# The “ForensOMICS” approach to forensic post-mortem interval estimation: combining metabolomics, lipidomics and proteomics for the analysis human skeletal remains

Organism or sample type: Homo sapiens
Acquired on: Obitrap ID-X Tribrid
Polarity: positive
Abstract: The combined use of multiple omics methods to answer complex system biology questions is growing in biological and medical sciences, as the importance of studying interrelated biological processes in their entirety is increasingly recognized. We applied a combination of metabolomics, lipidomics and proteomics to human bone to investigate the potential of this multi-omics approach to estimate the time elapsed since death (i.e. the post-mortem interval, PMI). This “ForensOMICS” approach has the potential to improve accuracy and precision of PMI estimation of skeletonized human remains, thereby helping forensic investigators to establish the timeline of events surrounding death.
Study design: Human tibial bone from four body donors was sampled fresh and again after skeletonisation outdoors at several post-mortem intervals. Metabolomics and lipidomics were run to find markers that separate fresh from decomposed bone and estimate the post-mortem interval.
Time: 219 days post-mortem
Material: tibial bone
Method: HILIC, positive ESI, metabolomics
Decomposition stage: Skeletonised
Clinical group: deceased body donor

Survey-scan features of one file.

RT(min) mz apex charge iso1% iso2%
4.19 614.4818 6.3e4 - - -
4.19 201.1227 6.3e4 - - -
4.19 393.2091 6.1e4 - - -
4.19 539.7166 6.0e4 - - -
4.19 859.1011 5.8e4 - - -
4.19 716.4343 5.6e4 - - -
4.19 569.0674 5.0e4 - - -
4.19 231.1332 4.8e4 - - -
4.19 423.7760 4.7e4 - - -
4.19 181.0965 4.6e4 - - -
4.19 749.5379 4.5e4 - - -
4.19 392.7482 4.5e4 - - -
4.19 161.0704 4.4e4 - - -
4.19 445.7888 4.1e4 - - -
4.19 328.2319 4.0e4 - - -
4.19 311.1702 3.9e4 - - -
4.20 128.0813 2.6e5 - - -
4.20 154.0970 2.2e5 - - -
4.20 155.1286 1.5e5 - - -
4.20 173.4620 1.5e5 - - -
4.20 112.0864 1.5e5 - - -
4.20 775.4824 1.4e5 1 42 -
4.20 217.0964 8.4e4 - - -
4.20 820.0098 7.7e4 - - -
4.20 754.4725 6.7e4 - - -
4.20 833.6360 6.0e4 - - -
4.20 141.1017 5.9e4 - - -
4.20 735.0206 5.0e4 - - -
4.20 745.5846 4.6e4 - - -
4.20 377.3257 4.5e4 - - -
4.21 163.0861 5.9e4 - - -
4.22 130.1222 6.0e4 - - -
4.22 690.9937 5.6e4 - - -
4.22 139.0473 5.0e4 - - -
4.22 213.0863 4.2e4 - - -
4.22 280.0959 4.0e4 - - -
4.22 158.1282 3.7e4 - - -
4.22 174.1020 3.7e4 - - -
4.23 196.0687 1.2e5 - - -
4.24 160.1327 1.2e5 - - -
4.25 175.0860 9.8e4 - - -
4.25 166.0969 6.4e4 - - -
4.25 107.0600 5.8e4 - - -
4.25 180.1489 5.0e4 - - -
4.25 126.0770 4.7e4 - - -
4.26 152.0813 6.5e4 - - -
4.27 173.4599 1.6e5 - - -
4.27 232.1436 4.9e4 - - -
4.27 661.4857 4.3e4 - - -
4.27 217.1045 4.2e4 - - -
4.27 414.3208 4.0e4 - - -
4.29 167.1173 2.1e5 - - -
4.29 114.1021 1.8e5 - - -
4.29 164.0925 7.3e4 - - -
4.30 261.1302 4.1e4 - - -
4.31 222.1117 5.9e4 - - -
4.31 328.2656 5.2e4 - - -
4.31 244.1283 5.0e4 - - -
4.31 172.1074 4.8e4 - - -
4.31 266.1103 4.7e4 - - -
4.31 479.6424 4.4e4 - - -
4.31 392.3154 4.4e4 - - -
4.31 297.2414 4.0e4 - - -
4.31 425.3103 3.8e4 - - -
4.32 139.0861 1.2e5 - - -
4.33 126.1021 2.7e5 - - -
4.33 197.0914 9.1e4 - - -
4.33 489.8147 5.4e4 - - -
4.33 272.1708 4.7e4 - - -
4.33 180.1125 3.9e4 - - -
4.33 136.0752 6.6e4 - - -
4.33 582.3694 5.8e4 - - -
4.33 209.1387 4.7e4 - - -
4.33 190.0968 4.7e4 - - -
4.34 115.0861 2.4e5 - - -
4.34 128.1065 9.4e4 - - -
4.34 259.1756 4.4e4 - - -
4.34 467.8017 4.1e4 - - -
4.34 640.7368 3.8e4 - - -
4.35 240.1698 1.0e5 - - -
4.35 580.9292 3.9e4 - - -
4.35 210.1593 3.7e4 - - -
4.36 479.3083 9.9e4 - - -
4.36 138.1021 5.7e4 - - -
4.36 658.5084 4.3e4 - - -
4.36 252.0737 4.2e4 - - -
4.37 148.0752 3.7e4 - - -
4.38 118.1222 2.2e5 - - -
4.38 252.1083 8.0e4 - - -
4.38 209.1278 7.3e4 - - -
4.39 160.0864 1.0e5 - - -
4.39 132.1014 5.9e4 - - -
4.39 261.1301 5.7e4 - - -
4.39 760.4613 4.5e4 - - -
4.39 622.3943 4.5e4 - - -
4.39 284.2059 4.2e4 - - -
4.39 393.2092 4.1e4 - - -
4.39 600.4664 3.6e4 - - -
4.40 459.0845 1.1e5 - - -
4.40 153.1017 5.8e4 - - -
4.40 461.0823 5.2e4 - - -
4.40 237.1337 3.8e4 - - -
4.41 269.1276 6.7e4 - - -
4.41 196.1439 5.8e4 - - -
4.41 115.0749 4.6e4 - - -
4.41 523.0458 4.2e4 - - -
4.41 885.5473 3.7e4 - - -
4.42 418.0581 2.9e5 1 15 57
4.42 238.0426 2.6e5 - - -
4.42 237.0348 1.3e5 - - -
4.42 240.0406 1.2e5 - - -
4.42 267.0036 6.5e4 - - -
4.42 469.0244 5.9e4 - - -
4.42 484.0173 5.4e4 - - -
4.42 192.1588 5.0e4 - - -
4.42 239.0329 4.5e4 - - -
4.42 371.1923 4.2e4 - - -
4.42 221.0161 4.0e4 - - -
4.42 210.1230 3.9e4 - - -
4.42 423.7762 3.9e4 - - -
4.42 578.7455 3.6e4 - - -
4.43 482.0196 9.0e4 - - -
4.44 598.4183 3.6e4 - - -
4.45 222.0843 1.7e5 - - -
4.45 173.4626 1.2e5 - - -
4.45 126.0657 9.7e4 - - -
4.45 200.1024 8.2e4 - - -
4.45 183.0758 5.6e4 - - -
4.45 697.4390 4.9e4 - - -
4.45 519.0412 4.6e4 - - -
4.45 191.0809 4.5e4 - - -
4.45 583.7429 4.4e4 - - -
4.46 140.0813 6.8e4 - - -
4.46 924.6392 4.5e4 - - -
4.47 128.0814 7.4e4 - - -
4.47 663.4522 4.9e4 - - -
4.47 627.1002 4.8e4 - - -
4.47 844.5841 4.3e4 - - -
4.47 680.8042 4.0e4 - - -
4.49 145.0755 1.4e5 - - -
4.49 215.1172 3.8e4 - - -
4.50 254.1128 7.4e4 - - -
4.50 208.1326 5.5e4 - - -
4.51 121.0756 7.1e4 - - -
4.51 293.1212 6.6e4 - - -
4.51 271.1392 4.4e4 - - -
4.52 146.0919 2.7e5 - - -
4.52 174.1483 8.3e4 - - -
4.52 134.0708 8.0e4 - - -
4.52 182.1282 5.5e4 - - -
4.53 302.1952 1.2e5 - - -
4.53 779.0470 5.3e4 - - -
4.53 494.3179 4.6e4 - - -
4.53 192.0761 4.4e4 - - -
4.54 203.1383 1.1e5 - - -
4.55 205.0965 6.5e4 - - -
4.56 219.1121 1.2e5 - - -
4.56 181.1441 9.1e4 - - -
4.56 340.1609 6.2e4 - - -
4.56 114.1021 5.3e4 - - -
4.56 445.7890 4.3e4 - - -
4.56 117.0476 4.3e4 - - -
4.56 187.1434 4.1e4 - - -
4.57 179.1033 7.6e4 - - -
4.58 167.0809 4.8e4 - - -
4.58 214.1178 4.5e4 - - -
4.58 665.7944 4.0e4 - - -
4.59 554.3918 4.9e4 - - -
4.59 946.1506 4.9e4 - - -
4.59 564.0702 4.4e4 - - -
4.59 297.0860 4.0e4 - - -
4.59 249.1225 3.8e4 - - -
4.59 600.3813 3.6e4 - - -
4.60 118.1221 1.4e5 - - -
4.60 144.1126 1.1e5 - - -
4.60 167.1172 1.0e5 - - -
4.60 143.1174 4.8e4 - - -
4.60 180.1124 4.7e4 - - -
4.60 184.1437 4.0e4 - - -
4.60 189.1226 3.8e4 - - -
4.61 173.4597 1.2e5 - - -
4.61 627.4347 4.5e4 - - -
4.61 225.1226 4.2e4 - - -
4.63 119.0599 1.0e5 - - -
4.63 185.1278 8.8e4 - - -
4.64 494.8106 2.4e5 1 17 -
4.64 229.1538 6.5e4 - - -
4.64 284.1595 5.8e4 - - -
4.64 537.5338 5.5e4 - - -
4.64 145.1329 4.8e4 - - -
4.64 968.1637 4.5e4 - - -
4.64 103.9551 4.2e4 - - -
4.64 950.7230 4.2e4 - - -
4.64 139.0860 3.8e4 - - -
4.64 139.9873 3.6e4 - - -
4.67 181.0965 5.7e4 - - -
4.67 210.1229 5.0e4 - - -
4.67 138.0908 3.8e4 - - -
4.67 223.1433 3.7e4 - - -
4.68 228.1334 3.9e4 - - -
